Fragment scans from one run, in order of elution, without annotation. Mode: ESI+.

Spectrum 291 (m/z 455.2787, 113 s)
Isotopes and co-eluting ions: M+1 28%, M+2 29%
++++ [> 50 %]:
410.2196
++ [4–15 %]:
83.9468 101.9878 108.1189 121.0455 173.1483 202.9352 320.0242 410.1674
+ [≤ 4 %]:
58.0087 64.9167

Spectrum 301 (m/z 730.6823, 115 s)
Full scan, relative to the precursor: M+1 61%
++++ [> 50 %]:
384.3210 386.3401
+++ [15–50 %]:
105.0701 144.0892 374.0859 434.7943 592.9178 727.2446

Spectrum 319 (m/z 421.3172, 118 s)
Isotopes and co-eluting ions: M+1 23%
++++ [> 50 %]:
376.2590
+ [≤ 4 %]:
61.9490 62.1730 66.1818 66.6606 75.6336 83.2475 86.6202 89.6374 121.2165 190.4981 215.3541 252.1930

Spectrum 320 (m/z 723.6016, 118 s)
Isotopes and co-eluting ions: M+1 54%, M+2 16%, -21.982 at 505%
++++ [> 50 %]:
723.6033
+++ [15–50 %]:
51.0761 100.9705 363.4178 382.2762 387.8270 484.4845 695.5308

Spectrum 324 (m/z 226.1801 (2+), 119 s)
++++ [> 50 %]:
180.1744 226.1796
+++ [15–50 %]:
81.0697 83.0854 95.0853 114.9560 161.9692 163.1479
++ [4–15 %]:
67.0543 97.1012 107.0850 121.1013 143.9589 181.1577

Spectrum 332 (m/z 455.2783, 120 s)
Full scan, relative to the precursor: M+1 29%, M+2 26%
++++ [> 50 %]:
410.2202
++ [4–15 %]:
326.1610 336.1468
+ [≤ 4 %]:
56.0195 57.0701 67.9989 75.0529 121.0559 143.8543 178.9028 223.1292 326.1223 327.1431 380.4227

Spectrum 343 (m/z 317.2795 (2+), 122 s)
++++ [> 50 %]:
212.1633
+++ [15–50 %]:
60.3398 69.7146 88.8408 88.9846 89.0365 108.6475 127.7561 149.0591 159.1169 177.1273 195.1367 238.2685
++ [4–15 %]:
109.1395

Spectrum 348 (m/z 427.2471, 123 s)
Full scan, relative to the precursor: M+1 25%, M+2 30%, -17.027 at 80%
++++ [> 50 %]:
410.2204
++ [4–15 %]:
59.0493 89.0593 405.9331

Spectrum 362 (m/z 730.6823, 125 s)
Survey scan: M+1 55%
++++ [> 50 %]:
105.0701 384.3233 386.3412
+++ [15–50 %]:
88.9333 215.1807 360.7658 403.3671 683.7042

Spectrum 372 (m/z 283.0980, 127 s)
++++ [> 50 %]:
191.0242 283.0977
+++ [15–50 %]:
181.1188
++ [4–15 %]:
119.0231 121.1492 130.1357

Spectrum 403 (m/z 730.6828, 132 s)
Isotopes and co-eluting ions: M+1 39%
++++ [> 50 %]:
105.0697 384.3262 386.3405
+++ [15–50 %]:
65.0120 244.0092 301.0446 323.1960 505.1852

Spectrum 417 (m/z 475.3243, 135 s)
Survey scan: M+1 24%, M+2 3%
++++ [> 50 %]:
177.0881
+++ [15–50 %]:
193.1197 281.1723
++ [4–15 %]:
108.8429 168.8823 191.1029 221.1144 371.2252 385.2544

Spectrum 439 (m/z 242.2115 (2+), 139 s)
++++ [> 50 %]:
81.0698 85.0647 95.0855 147.1165 165.1272
+++ [15–50 %]:
67.0543 71.0490 99.0801 137.1326 183.1379 197.1732 200.1646 201.1481 225.2040

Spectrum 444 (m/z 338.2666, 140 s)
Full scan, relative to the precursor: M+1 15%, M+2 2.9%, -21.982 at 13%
++++ [> 50 %]:
338.2651
++ [4–15 %]:
213.8847 319.7630 327.9882

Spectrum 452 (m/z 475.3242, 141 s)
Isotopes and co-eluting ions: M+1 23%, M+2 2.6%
++++ [> 50 %]:
177.0882
+++ [15–50 %]:
193.1199 281.1721 385.2540
++ [4–15 %]:
107.0766 107.9055 136.9503 221.1140 407.3620

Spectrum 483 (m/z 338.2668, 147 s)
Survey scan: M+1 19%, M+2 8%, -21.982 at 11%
++++ [> 50 %]:
338.2663
++ [4–15 %]:
60.0809 62.9236 131.0686 216.7574 278.2083 292.3194

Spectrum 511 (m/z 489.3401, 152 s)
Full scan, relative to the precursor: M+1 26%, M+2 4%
++++ [> 50 %]:
177.0881
+++ [15–50 %]:
193.1199 281.1717
++ [4–15 %]:
91.9985 151.1470 189.1442 197.2510 237.1455 295.1881 385.2549

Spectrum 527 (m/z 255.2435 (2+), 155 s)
++++ [> 50 %]:
255.2429
+++ [15–50 %]:
210.1850 238.2166
++ [4–15 %]:
60.5055 64.4147 86.9895 91.9920 92.3944 93.5786 130.1592
+ [≤ 4 %]:
57.4512

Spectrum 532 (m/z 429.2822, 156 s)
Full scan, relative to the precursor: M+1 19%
++++ [> 50 %]:
177.0884
+++ [15–50 %]:
193.1194 281.1732
++ [4–15 %]:
56.5155 58.3610 61.4640 106.7011 108.7116 144.7001 248.3447

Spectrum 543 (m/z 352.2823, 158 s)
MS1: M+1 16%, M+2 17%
++++ [> 50 %]:
352.2820
++ [4–15 %]:
63.0193 88.9742 121.0854 187.9070 273.0448 286.2083 300.0818

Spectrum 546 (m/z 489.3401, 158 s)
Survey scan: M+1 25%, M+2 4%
++++ [> 50 %]:
177.0883
+++ [15–50 %]:
193.1199 281.1716
++ [4–15 %]:
121.0204 295.1890 356.3237 385.2568 444.8256

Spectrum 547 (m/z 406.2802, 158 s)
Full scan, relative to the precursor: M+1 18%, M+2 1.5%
++++ [> 50 %]:
56.0151 69.8895 74.8842 89.0437 121.0743 197.8772 215.0754 271.7591

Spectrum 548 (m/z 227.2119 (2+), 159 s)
++++ [> 50 %]:
210.1850
+++ [15–50 %]:
84.9596
++ [4–15 %]:
81.0698 95.0854 102.9705 125.9862 143.9967 196.1685 227.2118
+ [≤ 4 %]:
67.0545 109.1015 121.0634 123.7991 162.9677

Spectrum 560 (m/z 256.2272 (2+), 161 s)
++++ [> 50 %]:
95.0854 161.1322
+++ [15–50 %]:
81.0698 83.0855 109.1011 133.1013 179.1422 197.1539 211.1885 239.2199
++ [4–15 %]:
69.0699 85.0646 119.0851 214.1797

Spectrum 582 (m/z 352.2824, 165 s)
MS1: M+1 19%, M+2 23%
++++ [> 50 %]:
352.2824
++ [4–15 %]:
53.0411 169.1451 177.1498 292.2249

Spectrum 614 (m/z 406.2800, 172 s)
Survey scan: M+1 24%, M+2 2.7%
++++ [> 50 %]:
111.8669 119.1371 163.0012 293.9113 342.9723 394.8769

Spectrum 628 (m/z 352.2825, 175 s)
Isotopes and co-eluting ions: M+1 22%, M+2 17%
++++ [> 50 %]:
352.2822
++ [4–15 %]:
73.0095 119.9728 269.8575 292.2236 334.3644

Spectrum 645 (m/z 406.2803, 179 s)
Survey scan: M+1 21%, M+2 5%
++++ [> 50 %]:
85.1063 129.0181 130.0505 387.2343

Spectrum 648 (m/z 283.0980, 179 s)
++++ [> 50 %]:
191.0239 283.0979
++ [4–15 %]:
67.9517 173.0135 206.8633 265.1808

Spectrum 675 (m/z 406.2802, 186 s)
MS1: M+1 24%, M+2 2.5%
++++ [> 50 %]:
59.9611 90.8965 91.0419 129.0177 214.7603 224.8487 272.8784 313.9853

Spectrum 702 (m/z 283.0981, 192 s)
++++ [> 50 %]:
191.0241 283.0977
+++ [15–50 %]:
150.7769 248.6849
++ [4–15 %]:
54.2235 59.8724 72.4373 74.8057 75.4759 99.1801 129.3480 134.5728 171.7002 269.6253

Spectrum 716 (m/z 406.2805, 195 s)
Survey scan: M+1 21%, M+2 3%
++++ [> 50 %]:
57.7460 57.7490 73.7962 81.2476 143.1960 185.0807 223.5779 311.5159

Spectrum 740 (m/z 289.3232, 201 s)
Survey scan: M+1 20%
++++ [> 50 %]:
289.3226
+++ [15–50 %]:
90.9764 177.1870 202.0494 259.3106
++ [4–15 %]:
78.9012

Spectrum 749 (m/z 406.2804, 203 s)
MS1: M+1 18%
++++ [> 50 %]:
128.9155 185.0815 186.9190 224.1341 243.2914 257.1288

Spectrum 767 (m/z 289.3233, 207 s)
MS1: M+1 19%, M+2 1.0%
++++ [> 50 %]:
289.3227
+++ [15–50 %]:
90.9765 259.3119
++ [4–15 %]:
56.0495 84.8941 104.8826 121.1620 129.0794 200.8024

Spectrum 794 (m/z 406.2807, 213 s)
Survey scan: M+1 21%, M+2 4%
++++ [> 50 %]:
91.0930 162.1069 185.0803 263.8885 274.0673 390.9688

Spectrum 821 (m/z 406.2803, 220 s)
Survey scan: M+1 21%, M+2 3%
++++ [> 50 %]:
88.1443 185.0812
+++ [15–50 %]:
66.7080 70.0177 155.3498 165.7407 173.7698 336.1691

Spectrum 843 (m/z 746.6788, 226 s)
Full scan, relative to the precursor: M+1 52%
++++ [> 50 %]:
384.3246 401.3518
+++ [15–50 %]:
105.0699 665.5958
++ [4–15 %]:
57.8898 130.9789 162.0696 185.9131 200.0780 209.0490 297.2178 355.2979 528.0546

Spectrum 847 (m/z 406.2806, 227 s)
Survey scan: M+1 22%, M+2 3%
++++ [> 50 %]:
129.0182 185.0813 327.2835
+++ [15–50 %]:
58.5664 60.2531 65.4074 68.1841 80.8310 107.8415 214.5086

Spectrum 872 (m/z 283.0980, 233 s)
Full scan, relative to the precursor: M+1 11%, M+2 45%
++++ [> 50 %]:
85.8893 101.9101 222.8452 237.9347 255.1566 283.0980

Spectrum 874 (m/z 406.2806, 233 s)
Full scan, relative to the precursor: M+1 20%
++++ [> 50 %]:
129.0179 185.0802
+++ [15–50 %]:
63.9943 89.0031 106.0821 150.9478

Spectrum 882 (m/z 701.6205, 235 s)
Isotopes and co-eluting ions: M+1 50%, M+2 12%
++++ [> 50 %]:
384.3250 401.3525
+++ [15–50 %]:
131.0874 215.2133 302.3772 573.5923 676.4033
++ [4–15 %]:
57.9035

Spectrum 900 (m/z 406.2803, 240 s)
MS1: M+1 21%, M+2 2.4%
++++ [> 50 %]:
129.0181 185.0801
+++ [15–50 %]:
234.8943 377.8001 399.4073

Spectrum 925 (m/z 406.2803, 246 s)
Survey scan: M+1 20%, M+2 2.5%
++++ [> 50 %]:
50.0508 88.9046 129.0184 173.8581 185.0810 272.9496

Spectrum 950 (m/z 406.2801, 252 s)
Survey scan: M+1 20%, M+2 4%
++++ [> 50 %]:
92.8658 129.0181 219.2421 272.0974
+++ [15–50 %]:
75.0788

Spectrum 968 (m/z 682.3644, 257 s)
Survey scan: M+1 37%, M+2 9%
++++ [> 50 %]:
381.3833
+++ [15–50 %]:
100.1121 144.1863 382.3857 437.9033 581.2405 592.5018 646.6304

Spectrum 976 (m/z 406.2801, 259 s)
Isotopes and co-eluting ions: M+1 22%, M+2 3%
++++ [> 50 %]:
129.0178 175.8605 185.0810
+++ [15–50 %]:
90.8772 214.8126

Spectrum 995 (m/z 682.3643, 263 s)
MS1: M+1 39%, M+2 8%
++++ [> 50 %]:
381.3818 581.2415
+++ [15–50 %]:
100.1121 222.9098 337.0227 364.3570 382.3892 393.0858 525.1769 637.3011 645.6276
++ [4–15 %]:
55.0377 159.9037 469.1213

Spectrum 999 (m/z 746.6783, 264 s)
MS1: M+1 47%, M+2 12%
++++ [> 50 %]:
384.3249 401.3542
+++ [15–50 %]:
131.0853 180.7949 278.8940
++ [4–15 %]:
90.8843 239.0628 371.7841 553.1982

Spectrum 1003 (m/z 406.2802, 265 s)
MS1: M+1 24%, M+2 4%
++++ [> 50 %]:
129.0181 185.0804 266.8022
+++ [15–50 %]:
161.2106

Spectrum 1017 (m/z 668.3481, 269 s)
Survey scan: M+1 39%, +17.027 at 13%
++++ [> 50 %]:
581.2426
+++ [15–50 %]:
53.0811 65.9892 71.9271 100.9214 214.9427 480.7633 485.3264 501.0473 525.1786 637.3049

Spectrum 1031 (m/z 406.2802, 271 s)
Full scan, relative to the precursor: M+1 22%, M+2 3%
++++ [> 50 %]:
129.0184 185.0812
+++ [15–50 %]:
100.0089 105.0130 215.7649 277.3335 393.8200

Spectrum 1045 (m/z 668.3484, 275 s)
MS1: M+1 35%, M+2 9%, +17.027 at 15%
++++ [> 50 %]:
581.2438 637.3013
+++ [15–50 %]:
60.9312 75.9016 121.0823 215.8765 441.1022 525.1821 595.2224

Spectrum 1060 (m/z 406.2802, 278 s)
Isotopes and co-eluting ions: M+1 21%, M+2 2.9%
++++ [> 50 %]:
129.0179
+++ [15–50 %]:
88.2599 121.3288 185.0806 220.9605

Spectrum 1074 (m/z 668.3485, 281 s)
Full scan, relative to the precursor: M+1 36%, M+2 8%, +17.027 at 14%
++++ [> 50 %]:
581.2384
+++ [15–50 %]:
60.9090 134.8831 204.9490 440.4895 449.2186 525.1794 637.3015

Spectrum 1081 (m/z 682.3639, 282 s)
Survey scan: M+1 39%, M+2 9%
++++ [> 50 %]:
581.2407
+++ [15–50 %]:
381.3848 382.3878 393.0869 525.1813 637.3085 646.6287
++ [4–15 %]:
100.1119 120.8595 213.8690 469.1145 645.6310

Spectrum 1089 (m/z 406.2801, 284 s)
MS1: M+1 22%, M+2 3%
++++ [> 50 %]:
129.0183 185.0813
+++ [15–50 %]:
55.6161 56.1965 67.5561 75.5863 220.1880 276.6161

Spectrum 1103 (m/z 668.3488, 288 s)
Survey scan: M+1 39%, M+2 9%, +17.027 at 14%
++++ [> 50 %]:
525.1799 581.2416 637.3034
+++ [15–50 %]:
55.9878 520.4206 584.6241

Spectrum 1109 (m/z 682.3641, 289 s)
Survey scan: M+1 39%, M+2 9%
++++ [> 50 %]:
381.3842 581.2422
+++ [15–50 %]:
100.1121 337.0231 382.3853 393.0831 469.1160 525.1804 637.3004 646.6302
++ [4–15 %]:
364.3610 538.0182 582.6920 645.6312

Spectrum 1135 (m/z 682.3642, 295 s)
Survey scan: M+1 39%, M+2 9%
++++ [> 50 %]:
525.1786 581.2437
+++ [15–50 %]:
100.1121 337.0225 364.3573 381.3844 382.3858 393.0855 637.3011 646.6302
++ [4–15 %]:
149.9670 189.1620 268.7173 645.6263

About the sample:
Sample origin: Homo sapiens
Mass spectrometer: Thermo Q Exactive Orbitrap
Preparation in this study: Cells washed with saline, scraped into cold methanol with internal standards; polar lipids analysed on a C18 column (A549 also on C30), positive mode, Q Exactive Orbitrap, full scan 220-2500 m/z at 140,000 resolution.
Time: 24 hours
Strain: A549
Material: lung cancer cells
Method: reversed phase C30, positive mode
Treatment: 13C3 serine tracer
Genotype: wild type
Project: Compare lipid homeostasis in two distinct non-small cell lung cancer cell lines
